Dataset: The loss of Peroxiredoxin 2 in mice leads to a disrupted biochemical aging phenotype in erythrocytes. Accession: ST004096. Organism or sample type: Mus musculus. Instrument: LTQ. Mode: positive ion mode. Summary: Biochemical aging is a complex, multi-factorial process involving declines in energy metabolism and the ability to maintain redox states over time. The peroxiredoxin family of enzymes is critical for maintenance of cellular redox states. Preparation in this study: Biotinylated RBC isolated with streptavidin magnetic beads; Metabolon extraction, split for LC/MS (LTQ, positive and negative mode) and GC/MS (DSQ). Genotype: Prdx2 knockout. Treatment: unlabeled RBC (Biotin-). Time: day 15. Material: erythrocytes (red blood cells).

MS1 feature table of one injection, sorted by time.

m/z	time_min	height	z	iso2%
433.4	5.70	8.6e4	-	-
428.0	5.70	8.4e4	-	-
412.0	5.70	7.5e4	-	-
431.3	5.70	7.5e4	-	-
841.4	5.70	7.2e4	-	-
410.3	5.70	6.6e4	-	-
822.4	5.70	5.7e4	-	-
804.0	5.70	5.2e4	-	-
273.2	5.70	5.1e4	-	-
447.5	5.70	4.9e4	1	-
850.4	5.70	4.2e4	-	-
798.5	5.70	4.1e4	-	-
442.2	5.70	4.1e4	-	-
648.2	5.70	4.0e4	-	-
245.2	5.70	3.8e4	-	-
773.6	5.70	3.7e4	1	-
802.9	5.70	3.5e4	-	-
801.0	5.70	3.4e4	-	-
316.2	5.70	3.0e4	-	-
215.1	5.70	3.0e4	-	-
416.7	5.70	2.6e4	-	-
425.3	5.70	2.5e4	-	-
779.7	5.70	2.5e4	-	-
231.1	5.70	2.5e4	-	-
766.0	5.70	2.3e4	-	-
373.2	5.70	2.3e4	-	-
378.3	5.70	2.2e4	-	-
322.4	5.70	2.2e4	-	-
374.2	5.70	2.0e4	-	-
317.2	5.70	2.0e4	-	-
287.3	5.70	1.8e4	-	-
649.5	5.70	1.8e4	-	-
605.5	5.70	1.7e4	-	-
261.2	5.70	1.6e4	-	-
663.6	5.70	1.6e4	-	-
485.4	5.70	1.5e4	-	-
370.5	5.70	1.5e4	-	-
334.2	5.70	1.5e4	-	-
749.7	5.70	1.4e4	-	-
844.7	5.70	1.4e4	-	-
